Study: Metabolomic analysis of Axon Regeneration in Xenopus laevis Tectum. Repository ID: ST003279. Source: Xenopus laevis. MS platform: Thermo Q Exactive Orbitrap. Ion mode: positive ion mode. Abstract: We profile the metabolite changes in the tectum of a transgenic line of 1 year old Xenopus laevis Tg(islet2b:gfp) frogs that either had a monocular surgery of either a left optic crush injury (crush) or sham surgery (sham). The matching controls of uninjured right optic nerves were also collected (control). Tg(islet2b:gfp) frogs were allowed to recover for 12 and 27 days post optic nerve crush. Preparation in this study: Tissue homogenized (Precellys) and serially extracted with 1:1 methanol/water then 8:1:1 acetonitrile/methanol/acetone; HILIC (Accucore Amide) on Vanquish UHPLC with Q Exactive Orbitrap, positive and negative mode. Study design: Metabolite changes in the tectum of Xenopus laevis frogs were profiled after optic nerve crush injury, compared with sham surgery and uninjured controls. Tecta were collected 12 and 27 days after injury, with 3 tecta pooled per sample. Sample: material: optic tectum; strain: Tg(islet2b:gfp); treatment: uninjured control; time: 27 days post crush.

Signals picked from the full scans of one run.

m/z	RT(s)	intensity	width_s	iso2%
144.1382	26	4.5e5	5	-
91.0545	26	4.5e5	3	-
228.2319	26	4.5e5	3	-
188.1642	26	4.3e5	7	-
497.2349	26	4.3e5	5	-
472.3624	26	4.3e5	4	-
437.2348	26	4.2e5	4	-
239.1485	26	4.2e5	3	-
742.4488	26	4.2e5	4	23
255.1563	26	4.1e5	3	-
308.2425	26	4.1e5	4	-
108.0810	26	4.1e5	5	-
272.2942	26	4.0e5	5	-
372.2583	26	4.0e5	3	-
254.2838	26	3.9e5	5	-
371.0916	26	3.9e5	4	-
301.0745	26	3.9e5	6	-
122.0965	26	3.9e5	5	-
173.0782	26	3.8e5	3	-
128.1434	26	3.8e5	4	-
571.2997	26	3.8e5	5	-
214.2162	26	3.8e5	3	-
520.3316	26	3.7e5	4	-
116.1435	26	3.7e5	6	-
374.3409	26	3.7e5	5	-
338.2601	26	3.7e5	3	-
499.2213	26	3.6e5	5	-
340.3204	26	3.6e5	5	-
150.1275	26	3.6e5	5	-
729.4176	26	3.5e5	4	-
242.2473	26	3.5e5	7	-
193.1810	26	3.4e5	6	-
312.3619	26	3.4e5	3	-
172.9795	26	3.3e5	7	-
506.3235	26	3.3e5	5	-
405.2602	26	3.2e5	5	-
615.3257	26	3.2e5	5	-
94.0656	26	3.2e5	5	-
101.1077	26	3.2e5	4	-
140.0680	26	3.1e5	3	-
156.0419	26	3.1e5	3	-
222.1697	26	3.0e5	5	-
581.3648	26	3.0e5	5	-
169.1697	26	3.0e5	5	-
481.2609	26	2.9e5	4	-
117.1023	26	2.9e5	6	-
313.3206	26	2.9e5	4	-
465.2603	26	2.9e5	5	-
240.9666	26	2.9e5	5	-
336.2736	26	2.9e5	3	-
137.0456	26	2.8e5	6	-
106.1115	26	2.8e5	5	-
148.0966	26	2.8e5	5	-
183.1490	26	2.8e5	6	-
89.1159	26	2.8e5	7	-
146.0186	26	2.7e5	3	-
120.0808	26	2.7e5	6	-
368.3516	26	2.7e5	6	-
387.0863	26	2.7e5	3	-
97.0764	26	2.7e5	4	-
425.2863	26	2.6e5	5	-
786.4752	26	2.6e5	4	-
258.2786	26	2.6e5	5	-
296.2427	26	2.5e5	5	-
71.0821	26	2.5e5	4	-
763.3781	26	2.5e5	4	-
140.1262	26	2.4e5	5	-
136.1119	26	2.4e5	6	-
303.1409	26	2.4e5	6	-
155.1541	26	2.4e5	3	-
516.3884	26	2.4e5	3	-
625.3908	26	2.4e5	4	-
130.1226	26	2.3e5	7	-
134.0961	26	2.3e5	7	-
400.3049	26	2.3e5	4	-
294.2788	26	2.3e5	6	-
205.1909	26	2.2e5	3	-
541.2609	26	2.2e5	6	-
405.0526	26	2.2e5	6	-
165.1384	26	2.2e5	7	-
82.0531	26	2.2e5	6	-
439.2211	26	2.1e5	5	-
752.5136	26	2.1e5	5	-
388.3929	26	2.1e5	5	-
81.9884	26	2.1e5	4	-
356.3153	26	2.1e5	5	-
285.2898	26	2.1e5	4	-
169.1332	26	2.0e5	7	-
276.2683	26	2.0e5	5	-
250.2009	26	2.0e5	5	-
564.3578	26	2.0e5	4	-
434.2660	26	2.0e5	5	-
659.3519	26	2.0e5	5	-
289.1405	26	2.0e5	6	-
428.3361	26	1.9e5	5	-
550.3490	26	1.9e5	3	-
328.3205	26	1.9e5	5	-
143.1177	26	1.9e5	6	-
226.9510	26	1.9e5	7	-
280.1904	26	1.8e5	5	-
416.2845	26	1.8e5	5	-
181.1333	26	1.8e5	6	-
259.1147	26	1.8e5	7	-
271.1512	26	1.7e5	6	-
310.2733	26	1.7e5	6	-
495.0894	26	1.7e5	5	-
146.1171	30	1.7e6	4	-
113.1073	30	1.3e6	3	-
279.0924	30	1.2e6	4	-
360.3611	30	1.1e6	4	-
344.2266	30	1.0e6	4	-
300.3250	30	9.7e5	4	-
282.3146	30	8.5e5	4	27
139.1226	30	8.2e5	4	-
388.2526	30	8.1e5	4	-
300.2006	30	7.6e5	4	-
217.1040	30	7.6e5	4	-
610.3696	30	7.4e5	4	-
576.4086	30	7.3e5	4	-
273.1662	30	7.3e5	3	-
79.9901	30	6.8e5	3	-
352.1812	30	6.7e5	4	-
318.2911	30	6.5e5	4	-
566.3434	30	6.4e5	4	-
353.1441	30	6.3e5	4	-
305.1559	30	6.2e5	4	-
620.4347	30	5.9e5	4	-
263.0880	30	5.7e5	4	-
432.2788	30	5.5e5	4	-
256.1745	30	5.2e5	4	-
261.1299	30	5.1e5	4	-
118.0862	30	4.9e5	3	-
488.3564	30	4.9e5	4	-
522.3175	30	4.9e5	4	27
125.1071	30	4.7e5	4	-
346.3092	30	4.6e5	4	-
203.1748	30	4.3e5	4	-
349.1820	30	3.8e5	4	-
664.4607	30	3.7e5	4	8
118.1225	30	3.6e5	3	-
698.4218	30	3.6e5	4	-
196.2054	30	3.6e5	4	-
111.0917	30	3.4e5	4	-
476.3049	30	3.4e5	4	-
337.1452	30	3.3e5	3	-
132.1016	30	3.3e5	4	-
126.1275	30	3.1e5	4	-
493.3118	30	3.0e5	4	-
228.2678	30	3.0e5	4	-
132.0029	30	2.7e5	4	-
153.1382	30	2.7e5	4	-
533.3859	30	2.6e5	4	-
597.3380	30	2.6e5	4	-
324.1500	30	2.5e5	4	-
365.1560	30	2.5e5	3	-
182.1898	30	2.5e5	4	-
215.1248	30	2.5e5	4	-
116.1069	30	2.5e5	3	-
130.1588	30	2.4e5	4	-
320.2880	30	2.4e5	4	-
331.2079	30	2.4e5	4	-
313.1974	30	2.4e5	4	-
277.1131	30	2.4e5	4	-
144.9817	30	2.3e5	4	-
631.2989	30	2.2e5	3	-
478.2914	30	2.2e5	4	-
520.3309	30	2.2e5	4	-
708.4868	30	2.2e5	4	-
393.2079	30	2.2e5	4	-
296.2937	30	2.2e5	3	-
318.2780	30	2.1e5	4	-
568.3405	30	2.1e5	4	-
342.3356	30	2.1e5	4	-
119.1178	30	2.1e5	3	-
173.0779	30	2.1e5	4	-
527.2728	30	2.1e5	4	-
437.2341	30	2.1e5	4	-
312.2886	30	2.0e5	4	-
328.2317	30	2.0e5	4	-
308.2421	30	2.0e5	4	-
553.3117	30	2.0e5	3	-
212.1486	30	2.0e5	4	-
587.2724	30	1.9e5	4	-
409.1819	30	1.9e5	4	-
326.3769	30	1.9e5	4	-
155.1440	30	1.9e5	3	-
270.2781	30	1.8e5	3	-
314.3041	30	1.8e5	3	-
240.1797	30	1.8e5	4	-
537.3379	30	1.8e5	4	-
612.3664	30	1.8e5	4	-
368.4237	30	1.7e5	4	-
74.0969	34	1.2e6	5	-
125.1072	37	2.1e6	6	-
126.1276	37	1.7e6	5	-
132.1017	37	1.6e6	6	-
116.1070	37	1.4e6	6	-
88.1124	37	1.4e6	3	-
144.9818	37	1.3e6	8	-
296.2939	37	1.2e6	7	-
